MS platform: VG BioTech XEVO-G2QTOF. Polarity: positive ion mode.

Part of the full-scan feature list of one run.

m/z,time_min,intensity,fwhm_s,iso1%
439.282,6.01,7.0e2,3,-
425.307,6.01,6.2e2,2,36
709.379,6.01,1.1e3,3,-
567.232,6.01,1.3e3,1,-
443.312,6.02,6.3e2,3,39
1007.550,6.02,1.6e3,1,-
1007.504,6.02,6.1e2,1,-
1005.555,6.03,1.1e3,1,-
549.329,6.03,7.3e2,2,-
170.089,6.04,1.0e3,3,-
541.222,6.04,9.8e2,3,-
449.232,6.04,1.4e3,3,-
123.081,6.04,1.1e3,3,-
605.239,6.04,6.6e2,2,35
709.385,6.04,1.0e3,2,-
750.370,6.04,6.5e2,1,-
520.293,6.05,1.4e3,3,-
467.242,6.05,9.4e2,4,32
587.233,6.05,8.3e2,3,-
177.057,6.05,6.5e2,2,-
605.250,6.05,8.3e2,2,27
749.376,6.06,1.4e3,3,-
487.273,6.06,1.0e3,1,-
193.122,6.06,6.6e2,3,-
548.313,6.06,1.2e3,1,-
303.232,6.06,8.0e2,3,-
533.219,6.06,6.4e2,3,-
487.257,6.06,7.9e2,1,-
541.216,6.06,7.4e2,2,-
520.288,6.07,1.1e3,1,-
750.370,6.07,7.2e2,1,-
287.237,6.07,6.8e2,4,-
269.222,6.07,6.0e2,1,-
211.133,6.07,1.2e3,3,-
486.243,6.07,5.8e2,1,-
535.229,6.08,5.8e2,1,-
158.002,6.09,6.0e2,3,-
535.238,6.10,8.5e2,3,-
305.249,6.11,5.6e2,2,-
301.217,6.11,9.2e2,4,-
535.291,6.12,6.5e2,2,-
283.170,6.13,1.3e3,2,-
255.194,6.14,7.1e2,1,-
520.285,6.14,5.9e2,1,-
201.164,6.14,1.1e3,4,-
469.259,6.15,8.8e2,2,-
112.018,6.15,5.6e2,2,-
520.275,6.15,6.5e2,3,28
255.198,6.15,9.0e2,2,21
237.185,6.15,5.6e2,4,-
567.224,6.16,7.3e2,1,28
203.180,6.16,1.2e3,4,-
237.182,6.16,6.1e2,1,-
442.302,6.16,6.9e2,2,-
423.292,6.16,1.1e3,1,-
287.239,6.16,9.5e2,3,-
255.196,6.16,7.0e2,2,-
625.261,6.16,7.0e2,2,-
451.247,6.17,1.1e3,4,26
177.055,6.17,7.3e2,5,-
469.265,6.17,6.0e2,1,-
303.234,6.17,5.6e2,1,-
485.254,6.17,5.5e2,2,-
405.276,6.18,6.5e2,2,31
707.363,6.18,6.9e2,1,-
568.237,6.18,6.2e2,1,-
423.290,6.18,9.3e2,3,36
549.218,6.19,1.3e3,3,-
201.161,6.19,7.0e2,1,-
549.207,6.19,7.0e2,1,-
551.233,6.19,9.0e2,2,-
255.199,6.19,8.9e2,2,-
301.211,6.19,6.7e2,1,-
442.301,6.19,6.3e2,2,-
287.231,6.19,6.7e2,1,-
569.243,6.19,1.3e3,3,-
459.311,6.19,6.1e2,2,-
444.324,6.19,5.6e2,0,-
567.229,6.20,1.9e3,2,-
269.223,6.20,6.9e2,1,-
535.235,6.20,9.6e2,4,-
301.219,6.20,9.9e2,1,-
408.299,6.20,7.2e2,2,17
568.233,6.20,6.0e2,3,-
444.321,6.21,1.2e3,3,-
201.164,6.21,5.9e2,2,-
255.196,6.21,7.8e2,2,-
548.311,6.21,7.1e2,2,-
127.039,6.21,6.4e2,5,-
485.248,6.21,8.3e2,1,-
205.071,6.21,7.1e2,2,-
187.061,6.22,5.8e2,2,-
485.255,6.23,1.4e3,3,-
426.306,6.23,7.1e2,2,-
467.243,6.23,6.6e2,1,-
267.175,6.24,6.6e2,3,29
552.235,6.24,1.5e3,3,-
437.269,6.24,7.4e2,4,-
283.174,6.24,5.5e2,2,-
472.274,6.24,7.7e2,2,33
553.249,6.24,6.8e2,2,-
123.080,6.26,1.6e3,4,-
435.254,6.26,1.5e3,4,-
1137.474,6.26,1.4e3,3,56
1057.522,6.26,1.2e3,2,54
453.266,6.26,1.0e3,4,-
533.221,6.26,8.6e2,2,-
451.243,6.26,6.3e2,3,-
125.096,6.26,1.7e3,4,15
425.164,6.26,6.2e2,3,-
553.241,6.27,7.1e2,2,-
269.227,6.28,1.2e3,10,-
487.269,6.28,5.7e2,2,-
241.216,6.28,5.8e2,2,-
261.222,6.28,9.0e2,3,-
329.249,6.29,1.0e3,1,-
547.209,6.29,6.1e2,2,-
267.174,6.29,7.6e2,2,-
505.188,6.29,5.9e2,2,-
311.237,6.30,1.1e3,2,27
329.248,6.30,1.1e3,2,-
363.127,6.30,5.7e2,1,-
549.218,6.30,8.8e2,3,-
411.326,6.30,6.1e2,3,35
535.231,6.31,6.0e2,1,53
707.366,6.31,1.5e3,2,-
547.197,6.31,6.6e2,1,-
551.239,6.31,5.5e2,1,-
551.228,6.31,7.5e2,1,-
158.963,6.31,6.0e2,1,-
708.372,6.32,6.3e2,2,-
393.315,6.32,5.8e2,1,-
535.240,6.33,1.2e3,3,44
707.354,6.33,9.4e2,1,31
158.003,6.33,5.6e2,3,-
707.371,6.33,1.1e3,1,-
301.214,6.34,5.8e2,2,-
423.291,6.34,8.6e2,3,-
441.299,6.34,7.4e2,3,25
472.284,6.34,5.8e2,1,-
454.267,6.34,1.1e3,3,-
203.179,6.34,6.6e2,3,-
534.344,6.35,1.6e3,3,-
551.228,6.35,5.9e2,2,56
112.018,6.35,5.5e2,5,-
426.314,6.35,7.9e2,1,-
1015.515,6.35,6.8e2,2,-
435.254,6.36,1.1e3,3,-
691.372,6.36,5.8e2,1,-
267.174,6.36,1.8e3,4,-
535.348,6.36,6.7e2,3,-
527.241,6.36,8.0e2,2,-
1015.529,6.36,6.8e2,2,78
393.226,6.37,7.0e2,3,-
506.312,6.37,1.3e3,2,-
451.257,6.37,8.3e2,1,-
532.329,6.37,6.6e2,3,-
426.307,6.37,9.9e2,2,-
527.236,6.38,7.4e2,1,-
613.303,6.38,1.0e3,3,-
506.303,6.39,6.1e2,2,-
469.260,6.39,1.8e3,2,-
452.248,6.39,1.4e3,1,-
975.553,6.39,6.6e2,1,72
515.217,6.40,8.0e2,1,-
505.297,6.40,8.8e2,1,-
471.268,6.40,7.9e2,1,-
283.169,6.40,9.4e2,3,-
525.221,6.41,8.4e2,1,-
434.240,6.41,7.6e2,3,-
470.262,6.41,7.4e2,3,-
415.227,6.41,7.7e2,3,-
433.237,6.41,1.8e3,3,-
532.326,6.42,1.3e3,4,-
112.017,6.42,6.3e2,1,-
505.299,6.42,9.5e2,2,-
525.228,6.43,1.0e3,3,-
625.267,6.43,6.6e2,1,-
269.226,6.43,9.6e2,5,-
443.318,6.43,1.5e3,1,-
407.295,6.43,1.1e3,3,-
1073.513,6.44,5.8e2,2,-
441.306,6.44,6.1e2,1,-
443.314,6.44,1.8e3,3,-
535.292,6.44,6.0e2,2,-
287.236,6.44,1.1e3,3,-
625.255,6.44,1.9e3,3,-
391.123,6.45,5.7e2,2,-
1073.528,6.45,6.4e2,1,-
444.316,6.45,5.6e2,1,-
626.253,6.45,6.6e2,1,-
504.286,6.46,6.5e2,1,-
705.345,6.48,6.8e2,3,-
441.298,6.48,1.1e3,3,-
440.288,6.48,1.6e3,3,-
457.293,6.48,1.3e3,3,-
287.238,6.48,6.9e2,1,-
441.293,6.49,7.2e2,1,-
440.283,6.51,8.2e2,1,-
691.373,6.51,8.0e2,3,-
